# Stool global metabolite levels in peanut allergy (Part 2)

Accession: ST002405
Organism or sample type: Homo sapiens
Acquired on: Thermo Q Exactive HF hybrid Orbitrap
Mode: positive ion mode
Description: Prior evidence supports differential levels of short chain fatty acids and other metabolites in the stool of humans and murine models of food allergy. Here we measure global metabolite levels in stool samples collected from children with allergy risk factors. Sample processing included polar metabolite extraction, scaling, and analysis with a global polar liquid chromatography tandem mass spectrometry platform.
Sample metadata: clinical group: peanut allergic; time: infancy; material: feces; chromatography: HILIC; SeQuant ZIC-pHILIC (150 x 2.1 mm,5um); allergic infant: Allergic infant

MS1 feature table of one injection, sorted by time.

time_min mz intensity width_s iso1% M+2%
8.89 169.0977 3.3e5 23 - -
8.89 465.1672 2.8e5 23 - -
8.89 184.0612 2.8e5 8 - -
8.89 227.6558 2.6e5 19 43 -
8.89 84.0451 2.6e5 24 - -
8.89 299.1476 2.6e5 12 - -
8.89 225.6223 2.0e5 16 - -
8.89 347.0970 2.0e5 9 - -
8.89 129.0553 1.9e5 16 - -
8.89 214.0690 1.8e5 7 - -
8.89 247.1338 1.7e5 16 - -
8.89 243.0965 1.6e5 28 - -
8.89 243.0941 1.5e5 20 - -
8.89 345.2227 1.5e5 19 - -
8.89 98.0608 1.4e5 17 - -
8.89 442.2803 1.3e5 20 - -
8.89 104.0901 1.3e5 11 - -
8.89 153.0541 1.2e5 7 - -
8.89 395.1267 1.2e5 15 - -
8.89 368.1570 1.2e5 7 - -
8.89 454.3002 1.1e5 27 - -
8.89 228.0832 1.1e5 19 - -
8.89 228.0854 1.1e5 25 - -
8.92 148.0652 7.1e5 13 9 -
8.92 309.1308 5.3e5 13 16 -
8.92 225.0853 3.8e5 23 - -
8.92 257.1257 3.4e5 32 - -
8.92 147.0771 2.7e5 8 - -
8.92 300.3423 2.3e5 13 - -
8.92 613.3103 1.6e5 20 - -
8.92 189.1240 1.6e5 10 - -
8.92 75.0448 1.5e5 17 - -
8.92 454.3051 1.2e5 19 - -
8.92 300.1278 1.1e5 15 - -
8.92 204.0354 1.1e5 16 - -
8.92 148.0324 1.0e5 6 - -
8.92 164.0673 1.0e5 15 - -
8.94 130.0594 7.3e5 7 - -
8.94 198.1244 5.7e5 14 13 -
8.94 369.1850 4.1e5 17 - -
8.94 130.1124 3.8e5 6 - -
8.94 235.0936 3.2e5 19 - -
8.94 314.0829 1.9e5 16 - -
8.94 209.0908 1.6e5 16 - -
8.94 876.4251 1.1e5 21 - -
8.97 103.0508 3.1e5 14 - -
8.97 118.1080 1.6e5 23 - -
8.97 187.0806 1.5e5 8 - -
8.97 442.1900 1.4e5 16 - -
8.97 147.0659 1.3e5 17 - -
8.97 214.0696 1.0e5 7 - -
8.99 292.1015 8.2e5 13 15 14
8.99 205.0906 7.8e5 13 - -
8.99 160.0974 7.3e5 8 - -
8.99 148.1295 7.2e5 12 - -
8.99 206.0457 5.6e5 11 20 -
8.99 309.1277 4.7e5 15 18 -
8.99 235.0915 3.1e5 18 - -
8.99 225.0856 2.9e5 7 - -
8.99 252.1180 2.1e5 16 - -
8.99 163.1335 2.0e5 15 - -
8.99 321.1143 1.8e5 14 - -
8.99 442.2753 1.8e5 16 - -
8.99 314.0862 1.2e5 16 - -
8.99 281.1347 1.1e5 10 - -
8.99 364.1694 1.0e5 5 - -
9.01 257.0756 6.2e5 16 16 -
9.01 351.1782 5.9e5 14 - -
9.01 257.0732 5.7e5 16 18 -
9.01 351.1745 5.6e5 14 - -
9.01 223.1016 4.0e5 34 - -
9.01 103.1237 3.9e5 14 - -
9.01 301.1379 3.3e5 13 10 -
9.01 257.1231 3.1e5 33 11 -
9.01 229.1195 2.1e5 16 - -
9.01 188.1116 2.1e5 8 - -
9.01 321.1173 2.0e5 13 - -
9.01 229.1537 1.7e5 52 - -
9.01 262.0907 1.6e5 10 - -
9.01 247.1313 1.5e5 20 30 -
9.01 96.0452 1.5e5 5 - -
9.01 260.1983 1.5e5 8 - -
9.01 252.1206 1.5e5 14 - -
9.01 86.0608 1.5e5 19 - -
9.01 276.1094 1.4e5 10 - -
9.01 262.0935 1.4e5 7 - -
9.01 192.0751 1.3e5 14 - -
9.01 409.1814 1.3e5 10 - -
9.01 219.1235 1.2e5 7 - -
9.01 273.1071 1.2e5 16 - -
9.01 152.0686 1.2e5 11 - -
9.01 298.1127 1.2e5 11 - -
9.01 316.1591 1.1e5 15 - -
9.01 227.1152 9.9e4 7 - -
9.03 171.1134 3.3e5 11 - -
9.03 175.0719 3.0e5 6 - -
9.03 159.1131 2.7e5 4 - -
9.03 514.2961 2.7e5 14 38 -
9.03 229.1173 2.3e5 22 - -
9.03 514.3021 2.2e5 14 46 -
